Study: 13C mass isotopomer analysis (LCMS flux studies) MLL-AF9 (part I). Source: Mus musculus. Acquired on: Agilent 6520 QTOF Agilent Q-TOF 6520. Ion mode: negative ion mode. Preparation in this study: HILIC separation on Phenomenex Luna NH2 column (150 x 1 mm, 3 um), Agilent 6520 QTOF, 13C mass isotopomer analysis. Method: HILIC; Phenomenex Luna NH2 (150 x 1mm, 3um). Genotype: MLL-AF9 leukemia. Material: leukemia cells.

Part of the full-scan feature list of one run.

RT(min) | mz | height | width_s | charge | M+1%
0.18 | 217.033 | 1.7e3 | 25 | - | -
0.18 | 135.894 | 1.4e3 | 7 | - | -
0.19 | 136.890 | 3.1e3 | 7 | - | -
0.31 | 445.223 | 1.2e3 | 7 | - | -
0.38 | 795.624 | 1.2e3 | 15 | - | -
0.44 | 702.536 | 1.4e3 | 21 | - | -
0.44 | 176.045 | 1.2e3 | 16 | - | -
0.49 | 393.282 | 1.2e3 | 6 | - | -
0.66 | 347.086 | 1.4e3 | 12 | - | -
0.68 | 261.055 | 2.0e3 | 33 | - | -
0.68 | 248.043 | 1.4e3 | 52 | - | -
0.68 | 256.234 | 1.3e3 | 7 | - | -
0.74 | 699.498 | 1.4e3 | 74 | - | -
0.74 | 176.044 | 1.4e3 | 18 | - | -
0.74 | 256.236 | 1.3e3 | 51 | - | -
0.76 | 445.224 | 1.4e3 | 18 | 1 | 40
0.81 | 466.147 | 2.2e3 | 12 | - | -
0.83 | 572.479 | 1.3e3 | 52 | - | -
0.84 | 655.526 | 1.3e3 | 39 | - | -
0.86 | 745.546 | 1.6e3 | 7 | - | -
0.86 | 347.091 | 1.2e3 | 19 | - | -
0.88 | 180.989 | 1.2e3 | 47 | - | -
0.89 | 516.153 | 1.3e3 | 72 | - | -
0.89 | 792.587 | 1.3e3 | 12 | - | -
0.91 | 331.104 | 1.4e3 | 11 | - | -
0.93 | 443.235 | 2.7e3 | 51 | - | -
0.93 | 407.155 | 1.6e3 | 48 | - | -
0.93 | 311.166 | 1.2e3 | 33 | - | -
0.94 | 627.538 | 1.4e3 | 48 | - | -
0.94 | 217.032 | 1.3e3 | 35 | - | -
0.98 | 745.553 | 1.7e3 | 11 | - | -
0.98 | 467.121 | 1.4e3 | 9 | - | -
0.99 | 271.153 | 1.7e3 | 71 | - | -
1.01 | 465.147 | 5.4e3 | 14 | - | -
1.01 | 445.230 | 1.5e3 | 37 | - | -
1.06 | 466.144 | 2.4e3 | 20 | - | -
1.08 | 325.182 | 1.2e3 | 23 | - | -
1.09 | 331.098 | 1.5e3 | 36 | - | -
1.13 | 249.974 | 1.3e3 | 31 | - | -
1.13 | 257.924 | 1.3e3 | 42 | - | -
1.14 | 289.060 | 2.5e3 | 21 | - | -
1.14 | 423.092 | 1.3e3 | 64 | - | -
1.16 | 443.232 | 2.8e3 | 31 | - | -
1.16 | 400.053 | 1.3e3 | 81 | - | -
1.18 | 289.057 | 2.8e3 | 34 | 1 | 30
1.18 | 347.089 | 1.6e3 | 29 | - | -
1.18 | 227.199 | 1.4e3 | 19 | - | -
1.19 | 809.580 | 1.5e3 | 24 | - | -
1.21 | 635.501 | 1.4e3 | 59 | - | -
1.23 | 515.152 | 2.5e3 | 23 | - | -
1.28 | 633.497 | 1.6e3 | 15 | 1 | 43
1.29 | 620.437 | 1.3e3 | 48 | - | -
1.31 | 753.555 | 1.2e3 | 52 | - | -
1.31 | 676.502 | 1.2e3 | 40 | - | -
1.34 | 786.559 | 1.2e3 | 21 | - | -
1.36 | 655.520 | 1.9e3 | 24 | - | -
1.36 | 794.560 | 1.2e3 | 77 | - | -
1.39 | 773.154 | 1.7e3 | 29 | - | -
1.39 | 703.527 | 1.5e3 | 39 | - | -
1.39 | 663.533 | 1.3e3 | 46 | - | -
1.39 | 467.140 | 1.3e3 | 15 | - | -
1.39 | 627.536 | 1.2e3 | 14 | - | -
1.41 | 631.493 | 4.7e3 | 54 | 1 | 41
1.43 | 271.151 | 1.2e3 | 10 | - | -
1.43 | 582.075 | 1.2e3 | 63 | - | -
1.44 | 630.500 | 4.0e3 | 51 | - | -
1.44 | 653.542 | 2.4e3 | 29 | - | -
1.44 | 678.550 | 2.2e3 | 19 | - | -
1.44 | 525.141 | 1.7e3 | 43 | - | -
1.44 | 708.599 | 1.3e3 | 15 | - | -
1.46 | 817.610 | 1.2e3 | 25 | - | -
1.48 | 792.580 | 2.1e3 | 43 | - | -
1.48 | 466.125 | 2.1e3 | 5 | - | -
1.48 | 199.169 | 1.3e3 | 55 | - | -
1.48 | 860.638 | 1.2e3 | 22 | - | -
1.49 | 679.522 | 3.7e3 | 42 | - | -
1.49 | 289.056 | 3.1e3 | 11 | 1 | 30
1.49 | 654.548 | 2.4e3 | 57 | - | -
1.49 | 666.593 | 1.9e3 | 48 | 1 | 54
1.49 | 599.527 | 1.8e3 | 22 | - | -
1.51 | 726.543 | 5.7e3 | 36 | 1 | 50
1.51 | 652.542 | 3.6e3 | 40 | - | -
1.51 | 790.596 | 3.5e3 | 30 | 1 | 59
1.51 | 673.265 | 2.7e3 | 5 | 1 | 39
1.51 | 816.605 | 2.2e3 | 42 | - | -
1.51 | 842.630 | 1.3e3 | 19 | - | -
1.51 | 794.564 | 1.3e3 | 6 | - | -
1.53 | 431.299 | 2.3e3 | 3 | - | -
1.53 | 777.562 | 1.3e3 | 55 | - | -
1.53 | 758.492 | 1.2e3 | 53 | - | -
1.54 | 409.263 | 3.1e3 | 5 | - | -
1.56 | 359.108 | 1.6e3 | 9 | - | -
1.58 | 261.055 | 3.2e3 | 11 | - | -
1.58 | 330.080 | 3.0e3 | 9 | - | -
1.58 | 217.029 | 2.2e3 | 12 | - | -
1.58 | 373.120 | 1.5e3 | 7 | - | -
1.58 | 136.890 | 1.4e3 | 16 | - | -
1.58 | 433.169 | 1.2e3 | 15 | - | -
1.59 | 423.095 | 4.5e3 | 5 | - | -
1.59 | 390.130 | 3.3e3 | 7 | - | -
1.59 | 425.091 | 2.3e3 | 10 | - | -
1.59 | 316.062 | 2.3e3 | 8 | - | -
1.59 | 290.065 | 1.9e3 | 9 | - | -
1.59 | 339.036 | 1.4e3 | 12 | - | -
1.61 | 388.130 | 5.5e3 | 9 | - | -
1.61 | 331.104 | 5.0e3 | 10 | - | -
1.61 | 208.933 | 5.0e3 | 10 | - | -
1.61 | 134.893 | 4.4e3 | 13 | - | -
1.61 | 389.120 | 3.6e3 | 12 | - | -
1.61 | 215.032 | 2.9e3 | 11 | - | -
1.61 | 119.029 | 2.4e3 | 10 | - | -
1.61 | 450.104 | 2.2e3 | 11 | - | -
1.61 | 372.132 | 2.0e3 | 12 | - | -
1.61 | 486.248 | 1.9e3 | 15 | - | -
1.61 | 543.272 | 1.3e3 | 14 | - | -
1.61 | 458.218 | 1.2e3 | 11 | - | -
1.63 | 329.091 | 3.6e3 | 10 | - | -
1.63 | 288.066 | 3.3e3 | 10 | - | -
1.63 | 197.806 | 3.1e3 | 14 | - | -
1.63 | 487.277 | 2.5e3 | 21 | - | -
1.63 | 210.932 | 2.1e3 | 10 | - | -
1.63 | 257.924 | 2.1e3 | 11 | - | -
1.63 | 176.045 | 2.1e3 | 9 | - | -
1.63 | 259.920 | 2.0e3 | 9 | - | -
1.63 | 333.104 | 2.0e3 | 9 | - | -
1.63 | 502.247 | 1.9e3 | 10 | - | -
1.63 | 503.268 | 1.9e3 | 18 | - | -
1.63 | 391.120 | 1.8e3 | 6 | - | -
1.63 | 517.270 | 1.7e3 | 28 | - | -
1.63 | 303.076 | 1.6e3 | 9 | - | -
1.63 | 415.175 | 1.5e3 | 15 | - | -
1.63 | 289.075 | 1.2e3 | 9 | - | -
1.64 | 154.946 | 4.1e3 | 21 | - | -
1.64 | 195.032 | 3.5e3 | 9 | - | -
1.64 | 160.841 | 3.2e3 | 10 | - | -
1.64 | 304.063 | 2.9e3 | 9 | - | -
1.64 | 232.923 | 2.9e3 | 9 | - | -
1.64 | 330.919 | 2.9e3 | 11 | - | -
1.64 | 306.073 | 2.6e3 | 11 | - | -
1.64 | 431.173 | 2.6e3 | 23 | - | -
1.64 | 317.093 | 2.5e3 | 10 | - | -
1.64 | 470.252 | 2.4e3 | 10 | - | -
1.64 | 312.908 | 2.0e3 | 12 | - | -
1.64 | 177.026 | 1.7e3 | 7 | - | -
1.64 | 164.835 | 1.4e3 | 11 | - | -
1.64 | 545.280 | 1.4e3 | 21 | - | -
1.64 | 276.930 | 1.3e3 | 8 | - | -
1.64 | 332.915 | 1.2e3 | 9 | - | -
1.66 | 162.838 | 3.0e3 | 10 | - | -
1.66 | 670.222 | 2.8e3 | 10 | - | -
1.66 | 501.257 | 1.9e3 | 13 | - | -
1.66 | 136.934 | 1.6e3 | 20 | - | -
1.68 | 141.016 | 4.1e3 | 16 | - | -
1.68 | 580.256 | 3.1e3 | 15 | 1 | 38
1.68 | 261.130 | 1.6e3 | 13 | - | -
1.69 | 640.279 | 3.7e3 | 14 | 1 | 36
1.69 | 195.810 | 2.7e3 | 13 | - | -
1.69 | 702.536 | 2.4e3 | 4 | - | -
1.69 | 469.220 | 1.9e3 | 8 | - | -
1.69 | 199.803 | 1.9e3 | 13 | - | -
1.71 | 499.251 | 3.4e3 | 6 | 1 | 41
1.71 | 496.256 | 2.1e3 | 10 | - | -
1.71 | 527.274 | 1.3e3 | 13 | - | -
1.73 | 471.253 | 4.1e3 | 11 | - | -
1.73 | 472.251 | 2.2e3 | 16 | - | -
1.73 | 531.284 | 1.4e3 | 6 | - | -
1.73 | 623.319 | 1.2e3 | 11 | - | -
1.74 | 695.562 | 2.5e3 | 10 | - | -
1.74 | 571.108 | 2.4e3 | 15 | 1 | 53
1.74 | 684.239 | 2.0e3 | 6 | - | -
1.74 | 609.286 | 1.7e3 | 11 | - | -
1.74 | 686.237 | 1.7e3 | 5 | - | -
1.74 | 538.257 | 1.6e3 | 9 | - | -
1.74 | 722.595 | 1.6e3 | 12 | - | -
1.74 | 497.092 | 1.2e3 | 12 | - | -
1.76 | 645.129 | 2.7e3 | 15 | - | -
1.76 | 719.151 | 2.7e3 | 15 | 1 | 63
1.76 | 647.127 | 2.3e3 | 14 | 1 | 47
1.76 | 646.130 | 2.0e3 | 14 | - | -
1.76 | 289.065 | 1.2e3 | 7 | - | -
1.78 | 723.592 | 4.8e3 | 16 | 1 | 49
1.78 | 513.294 | 2.1e3 | 17 | - | -
1.78 | 277.059 | 1.4e3 | 9 | - | -
1.78 | 345.180 | 1.3e3 | 5 | - | -
1.78 | 698.318 | 1.2e3 | 9 | - | -
1.79 | 343.169 | 3.7e3 | 17 | - | -
1.79 | 621.320 | 2.7e3 | 20 | 1 | 47
1.79 | 529.285 | 2.2e3 | 26 | - | -
1.79 | 501.262 | 2.0e3 | 19 | - | -
1.79 | 199.163 | 1.4e3 | 6 | - | -
1.79 | 440.280 | 1.3e3 | 7 | - | -
1.81 | 221.153 | 2.6e3 | 19 | - | -
1.81 | 487.285 | 2.4e3 | 9 | - | -
1.81 | 531.297 | 1.7e3 | 10 | - | -
1.81 | 502.267 | 1.2e3 | 8 | - | -
1.83 | 434.314 | 4.4e3 | 8 | - | -
1.83 | 519.109 | 4.2e3 | 17 | 1 | 41
1.83 | 375.277 | 4.1e3 | 16 | - | -
1.83 | 585.341 | 3.6e3 | 13 | 1 | 39
1.83 | 607.288 | 3.5e3 | 15 | 1 | 51
